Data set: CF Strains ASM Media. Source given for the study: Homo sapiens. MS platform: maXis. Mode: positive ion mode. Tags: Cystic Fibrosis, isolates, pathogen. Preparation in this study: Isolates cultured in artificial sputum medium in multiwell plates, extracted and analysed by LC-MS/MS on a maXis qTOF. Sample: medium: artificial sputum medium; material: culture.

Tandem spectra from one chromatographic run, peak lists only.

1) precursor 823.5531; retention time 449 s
[[527.3170,100],[528.3248,36],[357.1876,13],[455.2892,7],[529.3180,6],[319.2217,6],[381.2599,6],[176.1466,5],[530.3330,4],[527.0602,4],[316.1393,4],[358.1893,4],[532.2618,4],[547.2988,3],[821.5193,3],[529.4040,3],[314.2230,3],[575.8621,3],[819.6743,3],[577.5425,3],[318.2883,3],[332.2877,3],[485.5213,3],[527.4554,3],[388.0488,3],[487.7533,3],[532.3444,3],[239.0921,3],[461.0294,3],[467.8279,3],[293.1268,3],[389.3146,3],[525.4095,3],[549.3038,3],[635.2334,3],[765.1743,3]]

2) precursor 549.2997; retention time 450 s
[[379.1705,100],[380.1706,24],[233.1115,17],[104.9911,11],[234.1183,9],[149.0217,6],[215.1071,5],[546.4915,5],[251.0533,4],[113.0394,4],[115.0774,4],[504.1765,4],[366.2321,4],[383.1966,4],[249.1012,4],[250.1753,4],[320.1385,4],[266.1202,4],[420.1947,4],[429.2606,4],[258.0463,4],[304.1220,4],[319.2358,4],[325.3237,4],[146.9999,3],[173.1570,3],[165.0180,3],[293.7737,3],[136.0506,3],[219.7956,3],[547.3777,3],[225.0726,3],[242.2808,3],[430.2803,3],[107.9124,3],[381.1816,3]]

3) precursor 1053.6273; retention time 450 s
[[549.3002,100],[550.3048,36],[551.3105,13],[527.3160,7],[379.1701,7],[543.3036,6],[548.3315,5],[393.9998,5],[467.3420,5],[545.3060,5],[562.2764,5],[426.8464,5],[756.5442,5],[490.2235,4],[619.3367,4],[584.7206,4],[476.7701,4],[546.2979,4],[543.2740,4],[359.2834,4],[549.4958,4],[459.1447,4],[543.2903,4],[565.2877,4],[586.3031,4],[172.1436,4],[549.2227,4],[548.8809,4],[467.0069,3],[468.4299,3],[550.3608,3],[705.2977,3],[260.3120,3],[484.9781,3],[549.4073,3],[544.3071,3]]

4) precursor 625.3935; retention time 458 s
[[622.0259,100],[111.0432,29],[623.0391,25],[163.1455,18],[475.9867,16],[45.9185,14],[477.9784,14],[153.1247,13],[181.1571,12],[97.0653,11],[540.0062,11],[141.0033,11],[416.9693,11],[312.0000,10],[457.9831,10],[323.1043,10],[559.8699,10],[264.1649,10],[293.0822,9],[146.0326,9],[284.1971,9],[142.9431,9],[322.2402,9],[381.3463,9],[171.1420,9],[283.2662,9],[395.9669,9],[135.1153,9],[415.9737,9],[319.2178,8],[453.2470,8],[540.3495,8],[127.0349,8],[320.2351,8],[370.3059,8],[164.9642,8]]

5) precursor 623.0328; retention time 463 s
[[540.0020,100],[623.0317,95],[558.0123,64],[477.9903,41],[415.9796,40],[620.4506,35],[610.7333,29],[476.0295,28],[153.1316,27],[275.9898,27],[352.9484,26],[351.9635,25],[363.1718,25],[430.1499,25],[619.4318,24],[217.1069,24],[411.9738,24],[563.3065,23],[455.9874,23],[245.9390,23],[127.1110,22],[538.6130,22],[293.1364,22],[354.9356,22],[352.0303,21],[381.1635,21],[291.9402,21],[478.0426,21],[267.9420,21],[289.9402,21],[311.0205,21],[209.9701,20],[447.3580,20],[457.9818,20],[602.0447,20],[269.9404,20]]

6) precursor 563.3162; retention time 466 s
[[379.1693,100],[393.1871,53],[380.1731,26],[104.9949,19],[563.3128,16],[394.1861,15],[233.1232,15],[235.1406,14],[560.3130,14],[296.1295,13],[286.1815,12],[282.3174,12],[315.6660,12],[535.3025,12],[279.1367,11],[280.2670,11],[149.0136,11],[339.0472,11],[175.1772,10],[233.0785,10],[382.1781,10],[121.0776,10],[135.0810,10],[365.1506,10],[215.1058,9],[407.1998,9],[379.9081,9],[495.2804,9],[229.1620,9],[275.1293,9],[247.1241,9],[374.2685,9],[266.7174,9],[366.1645,8],[444.3958,8],[367.1612,8]]

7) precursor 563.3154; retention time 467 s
[[379.1701,100],[380.1797,27],[393.1902,23],[165.1611,17],[104.9927,15],[394.1996,14],[440.3443,13],[149.0206,13],[298.3124,13],[379.2418,13],[561.2637,13],[491.2410,12],[235.1009,12],[219.0948,11],[322.2585,11],[319.1187,11],[298.7417,10],[297.2387,10],[256.1213,10],[326.1885,10],[561.3507,10],[343.7262,9],[294.9436,9],[153.1264,9],[407.1886,9],[479.3694,9],[560.3928,9],[345.1576,8],[237.1168,8],[373.2692,8],[265.1387,8],[365.1413,8],[534.4471,8],[197.1696,8],[276.1621,8],[393.6686,8]]

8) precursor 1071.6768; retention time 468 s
[[541.3346,100],[553.3339,71],[554.3365,26],[542.3381,20],[543.3378,10],[555.3416,7],[189.1472,6],[385.2931,5],[373.2932,4],[161.1368,3],[544.3499,3],[167.1649,3],[463.2430,3],[216.1945,3],[554.4412,3],[198.1561,2],[496.4713,2],[374.2927,2],[541.6309,2],[185.1551,2],[360.7937,2],[285.1432,2],[553.2770,2],[137.1333,2],[356.2845,2],[397.0282,2],[413.3246,2],[537.3644,2],[155.0090,2],[186.1681,2],[323.3477,2],[553.4092,2],[375.3036,2],[370.8268,2],[405.7178,2],[541.1637,2]]

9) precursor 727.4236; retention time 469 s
[[727.4225,100],[435.3071,30],[315.1030,20],[581.3643,12],[503.2371,10],[87.0473,10],[379.7801,10],[357.1833,9],[581.4233,9],[557.2968,9],[183.1775,9],[657.9738,8],[175.2245,8],[435.3638,8],[589.5279,8],[504.2660,8],[184.0754,8],[200.1338,8],[357.2757,8],[436.3048,8],[623.3654,8],[211.1301,7],[401.2498,7],[414.3396,7],[120.9660,7],[133.0876,7],[139.1097,7],[316.1111,7],[428.1577,7],[234.0809,7],[334.1165,7],[333.1189,7],[111.0406,7],[173.8955,7],[184.1786,7],[392.9551,7]]

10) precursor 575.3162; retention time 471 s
[[379.1718,100],[380.1725,21],[104.9927,15],[575.3085,14],[215.1046,12],[233.1122,10],[149.0140,9],[276.2083,9],[381.1701,9],[379.1049,8],[449.2571,7],[218.2277,7],[273.1970,7],[132.9867,7],[288.2059,7],[241.1161,7],[187.0751,7],[275.1255,7],[164.0695,6],[411.2499,6],[135.0439,6],[314.0645,6],[234.1295,6],[86.0978,6],[573.3510,6],[379.0134,6],[324.0880,5],[361.0428,5],[401.4090,5],[233.0510,5],[220.0315,5],[339.2520,5],[429.4296,5],[558.4791,5],[194.0336,4],[243.2844,4]]

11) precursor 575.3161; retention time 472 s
[[379.1707,100],[380.1761,45],[233.1133,33],[104.9925,22],[575.3154,16],[379.2177,11],[277.1442,10],[375.3190,9],[222.1093,8],[150.0208,8],[115.0453,8],[427.1301,7],[379.2690,7],[135.0028,7],[573.3416,7],[207.1001,6],[356.1795,6],[241.1437,6],[372.2253,6],[381.1780,6],[519.2493,6],[215.1436,6],[242.1263,6],[313.0754,6],[215.1045,6],[116.9896,6],[276.1556,6],[314.2090,5],[242.2871,5],[305.1422,5],[306.1361,5],[262.0823,5],[518.2714,5],[291.0986,5],[405.1899,5],[149.0169,5]]

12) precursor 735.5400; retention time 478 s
[[381.2606,100],[184.0749,43],[377.2670,34],[382.2645,22],[383.2653,12],[185.0755,11],[378.2715,11],[591.5353,10],[333.9949,9],[343.2256,9],[425.1362,7],[178.1284,6],[171.1386,6],[322.3062,6],[553.3524,6],[525.2299,6],[399.1505,6],[344.2354,6],[380.1525,5],[563.5078,5],[153.1290,5],[352.9570,5],[211.1351,5],[379.1648,5],[383.1816,5],[376.0167,5],[112.1115,5],[307.9965,5],[380.2455,5],[518.5887,5],[149.1409,5],[237.0742,5],[378.6734,5],[330.0417,5],[454.2897,5],[541.3400,5]]

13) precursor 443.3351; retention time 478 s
[[443.3346,100],[283.2618,21],[133.0992,16],[340.4067,15],[243.0553,14],[158.2057,14],[97.1008,11],[155.0067,11],[126.9725,11],[284.1307,11],[148.0190,10],[426.5186,10],[182.9574,10],[177.0027,9],[184.9498,9],[171.0086,9],[399.2379,9],[309.1034,9],[341.3234,9],[382.2833,8],[335.1714,8],[166.9903,7],[297.1363,7],[253.1747,7],[424.3087,7],[183.0031,6],[423.2897,6],[351.1108,6],[137.1311,5]]

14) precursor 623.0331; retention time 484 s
[[623.0287,100],[393.9715,75],[540.0025,58],[558.0096,31],[208.9677,24],[477.9865,24],[415.9734,21],[270.8987,21],[278.8144,21],[414.4731,19],[459.3408,19],[541.0249,19],[211.0290,17],[312.1931,17],[188.9640,17],[221.2509,17],[264.2693,17],[250.9148,16],[461.2813,16],[619.4569,16],[248.9883,16],[164.9312,15],[449.2866,15],[455.9919,15],[250.9683,15],[258.1613,15],[353.9624,15],[273.0985,14],[343.1478,14],[414.9668,14],[620.3921,14],[621.4114,14],[394.9658,14],[191.9625,14],[309.9843,14],[337.2704,14]]

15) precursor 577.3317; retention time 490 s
[[379.1700,100],[407.2026,53],[577.3299,22],[233.1158,17],[380.1722,16],[104.9910,12],[380.2349,10],[216.1128,9],[261.1443,9],[205.1053,8],[243.1419,8],[243.1202,8],[269.2067,8],[205.0626,8],[215.0994,8],[118.0844,7],[408.2006,7],[478.5213,7],[205.1765,7],[351.1106,7],[184.2016,6],[195.1318,6],[222.1153,6],[574.4418,6],[184.9470,6],[409.2089,6],[381.1734,6],[519.2630,6],[575.3807,6],[251.1196,6],[272.1632,6],[242.2841,5],[380.4701,5],[243.9609,5],[244.1317,5],[493.2832,5]]

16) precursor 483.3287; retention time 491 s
[[483.3281,100],[295.1855,18],[111.0782,15],[89.0685,15],[481.3862,14],[253.0571,14],[440.0310,13],[183.0485,12],[211.1241,12],[244.0786,11],[95.0857,11],[296.2003,11],[90.0656,11],[256.2674,10],[181.1627,10],[247.1034,10],[284.0291,9],[466.3539,9],[355.1968,9],[163.0017,8],[214.1067,8],[429.0915,8],[236.1472,8],[266.9931,8],[481.3033,8],[267.1588,8],[442.3024,8],[225.0427,7],[383.3832,7],[369.2281,7],[322.3045,7],[182.1620,6],[299.0610,6],[339.2078,6],[283.1693,5]]

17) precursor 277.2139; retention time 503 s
[[175.0638,100],[202.0845,29],[188.0706,20],[191.0669,18],[228.1190,16],[156.0155,15],[165.0795,15],[91.0627,14],[176.0699,13],[201.0687,13],[275.1902,12],[275.2777,12],[135.0464,12],[190.0697,11],[274.1740,11],[104.0532,10],[178.0780,10],[116.1548,10],[178.0541,10],[147.0676,9],[177.0687,9],[230.1199,9],[146.0593,8],[133.0533,8],[171.0320,8],[203.0891,8],[223.7656,7],[146.1842,5]]

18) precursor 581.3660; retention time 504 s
[[581.3654,100],[187.0562,23],[435.3022,22],[211.1319,20],[436.3100,20],[169.0481,19],[411.2385,19],[90.0620,17],[412.2507,16],[250.2479,16],[579.3510,16],[109.0638,16],[230.1380,14],[265.1734,14],[281.0463,14],[275.2118,14],[579.4841,14],[151.0697,13],[261.1565,13],[193.0438,13],[251.0788,13],[265.2003,12],[357.2872,12],[437.3045,12],[456.2449,12],[341.1148,12],[250.1693,12],[293.1645,12],[488.9706,12],[449.8771,12],[208.1743,11],[416.6779,11],[139.0207,11],[357.1849,11],[521.3943,11],[193.1184,11]]

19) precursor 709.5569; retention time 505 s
[[379.2831,100],[353.2662,88],[380.2849,30],[354.2708,19],[378.3342,10],[275.1140,9],[199.1702,7],[239.0925,7],[257.0997,7],[184.0735,6],[381.2957,6],[171.0662,5],[353.3406,5],[313.2776,5],[189.0706,5],[285.3077,4],[340.2816,4],[153.1313,4],[147.0683,4],[363.2634,4],[109.0553,4],[581.1932,4],[178.1335,4],[244.9211,4],[293.1213,4],[256.7260,4],[333.9953,4],[129.0889,4],[181.1574,4],[217.1792,4],[314.2230,4],[109.0989,3],[182.1675,3],[181.0585,3],[279.9707,3],[356.2731,3]]

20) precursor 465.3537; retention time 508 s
[[465.3534,100],[311.2970,26],[353.2444,21],[368.3514,18],[175.1115,16],[153.0404,15],[260.1648,14],[225.0609,13],[354.2427,13],[328.3175,13],[102.0934,12],[446.4263,12],[148.1205,12],[153.0232,12],[462.2812,12],[349.1950,12],[277.0781,11],[267.2664,10],[199.1621,10],[227.0784,10],[270.2318,9],[224.0690,9],[369.3573,9],[313.2867,8],[462.3581,8],[463.3460,8],[394.3791,7],[271.0919,7],[356.2471,7],[191.1757,7],[425.2672,6],[401.0191,5]]

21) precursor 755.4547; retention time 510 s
[[184.0746,100],[755.4581,19],[185.0761,9],[463.3367,6],[124.9996,6],[467.2785,5],[563.5108,4],[557.3110,4],[315.1510,4],[86.0968,4],[399.1666,4],[465.3416,4],[316.1059,4],[377.0931,4],[396.3375,4],[186.1420,4],[315.0980,4],[723.5925,4],[184.1209,3],[375.1194,3],[164.0163,3],[168.1973,3],[280.3106,3],[496.3419,3],[153.0578,3],[195.0059,3],[679.6736,3],[111.0533,3],[327.3317,3],[432.6949,3],[456.3132,3],[131.0660,3],[339.1574,3],[661.4825,3],[496.2462,3],[371.2486,3]]

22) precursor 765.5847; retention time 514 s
[[409.2929,100],[410.2961,18],[184.0718,12],[411.2968,8],[211.1281,8],[627.5362,3],[164.0112,3],[379.2895,3],[339.2866,2],[173.0030,2],[413.2552,2],[325.3170,2],[185.0759,2],[380.2803,2],[290.0009,2],[295.2034,2],[341.3088,2],[761.5681,2],[140.9021,2],[114.0499,2],[239.1600,2],[410.3670,2],[149.1335,2],[317.6612,1],[762.5974,1],[186.0842,1],[352.9719,1],[409.4127,1],[494.3038,1],[723.5118,1],[376.3289,1],[413.2846,1],[625.5198,1],[376.2750,1],[425.7430,1],[436.3161,1]]

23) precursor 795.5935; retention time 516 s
[[409.2939,100],[410.2938,37],[437.1886,29],[80.9493,14],[411.3029,13],[379.2819,12],[635.5149,12],[387.6852,11],[185.0715,11],[525.2234,11],[438.3073,10],[467.2396,10],[436.3052,10],[407.1734,9],[324.9264,9],[677.6278,9],[211.1361,9],[261.1758,9],[212.1222,9],[184.0777,8],[389.1935,8],[437.2551,8],[606.5459,8],[408.8514,8],[123.1204,8],[617.5630,8],[408.7389,8],[376.2365,7],[494.3569,7],[338.2024,7],[412.8403,7],[371.2867,7],[608.5707,7],[332.1323,7],[793.4793,7],[320.9576,7]]

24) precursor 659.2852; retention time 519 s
[[659.2856,100],[301.1383,27],[168.0633,18],[202.0566,17],[287.1714,17],[393.0976,17],[333.9971,16],[319.0128,16],[425.2963,16],[467.3473,16],[225.1566,16],[583.2629,16],[251.1515,15],[313.2623,15],[335.9877,15],[379.2886,15],[604.3464,15],[159.0796,14],[138.0569,13],[251.1074,13],[184.0670,13],[199.0613,13],[483.1904,13],[305.8445,13],[562.1079,13],[323.1767,12],[582.2457,12],[334.1534,12],[405.1701,12],[264.2626,11],[338.2319,11],[408.2770,11],[433.2864,11],[490.2598,11],[315.0310,11],[491.1317,11]]

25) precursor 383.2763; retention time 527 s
[[172.0786,100],[159.0670,94],[160.0765,83],[383.2747,80],[147.0678,54],[109.0846,51],[221.1449,51],[94.0749,46],[361.2324,46],[205.2451,45],[380.3000,44],[184.0768,43],[95.0860,40],[97.1028,40],[125.1003,40],[185.9244,39],[186.8960,39],[118.9697,37],[186.0925,36],[274.0327,36],[381.3358,36],[173.0775,34],[267.2765,33],[185.1311,32],[256.1695,31],[135.1204,31],[321.9557,31],[381.3008,31],[289.0744,30],[173.1391,27],[266.2505,27],[264.2627,26],[349.3329,26],[162.0948,25],[326.2430,25],[270.1864,25]]

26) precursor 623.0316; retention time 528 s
[[623.0364,100],[264.2685,91],[540.0040,72],[283.2631,70],[619.3713,67],[477.9956,58],[349.9758,51],[374.9730,47],[541.0195,47],[229.1592,47],[478.9959,46],[312.1339,45],[381.1494,45],[458.3792,45],[143.0172,44],[237.2243,43],[367.2835,43],[274.9285,42],[568.8627,42],[393.9691,41],[289.9572,39],[312.3201,39],[355.2876,38],[536.0530,38],[272.1996,37],[455.9863,37],[282.2813,36],[351.9682,36],[155.1082,36],[252.2710,36],[265.2686,36],[299.0446,36],[415.9676,36],[457.9798,36],[498.0057,36],[311.1198,34]]

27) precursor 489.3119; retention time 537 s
[[489.3099,100],[429.2844,29],[139.0770,18],[181.0828,14],[303.0833,14],[227.0455,13],[486.5035,13],[129.0913,13],[313.2586,13],[213.1251,13],[430.2904,12],[179.0928,11],[429.3436,11],[487.3372,11],[349.1989,11],[432.3391,10],[413.3129,9],[430.3409,9],[473.3048,9],[487.2886,9],[216.1421,9],[291.1565,9],[431.2858,9],[193.1212,8],[471.3780,8],[307.1145,7],[233.1545,7],[241.0914,7],[299.1785,7],[321.2853,6],[445.4400,6],[188.9259,5],[274.0226,5]]

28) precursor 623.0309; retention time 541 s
[[540.0098,100],[623.0327,81],[264.2662,71],[269.9376,38],[475.9972,34],[477.9868,33],[558.0117,33],[353.9581,32],[540.9911,27],[243.1139,26],[265.2778,26],[354.2462,26],[334.2836,25],[453.3787,24],[137.1286,24],[289.9939,24],[402.7882,23],[255.1678,22],[452.4607,22],[620.3663,22],[621.4041,22],[510.3775,22],[511.4064,22],[223.9736,21],[398.2966,21],[493.9851,21],[556.0109,21],[496.0073,21],[542.0148,21],[246.9099,20],[500.9370,20],[131.0385,20],[209.0009,20],[252.2737,20],[391.9862,20],[458.9957,20]]

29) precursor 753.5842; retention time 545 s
[[395.2767,100],[184.0728,47],[396.2809,15],[381.3010,14],[573.4957,8],[393.3060,8],[555.9363,7],[102.0353,7],[283.1028,6],[97.1007,6],[697.4775,6],[396.3474,6],[382.3031,6],[496.3298,6],[418.2944,6],[711.5047,6],[254.1402,5],[751.5607,5],[350.1838,5],[378.3065,5],[377.3282,5],[204.1130,5],[393.2154,5],[317.2432,5],[139.0465,5],[164.0085,5],[173.0578,5],[377.2973,4],[713.9457,4],[397.2657,4],[559.3160,4],[615.5475,4],[750.5922,4],[255.2441,4],[284.2613,4],[265.2068,4]]

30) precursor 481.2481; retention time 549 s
[[481.2498,100],[425.1835,17],[114.9303,11],[151.1502,11],[377.1388,10],[353.2592,10],[403.3908,9],[202.1043,9],[442.3165,9],[200.9839,9],[461.1917,8],[249.0385,8],[251.2014,8],[117.9397,8],[385.1175,8],[236.0555,8],[358.2307,8],[293.2221,7],[295.9618,7],[425.9148,7],[426.1938,7],[435.2575,7],[284.7841,6],[425.9477,6],[109.1031,6],[178.0858,6],[189.1389,6],[334.0838,6],[334.8945,6],[426.2390,6],[439.3937,6],[199.1984,6],[405.1974,6],[478.3385,6],[288.1216,5],[326.2818,5]]
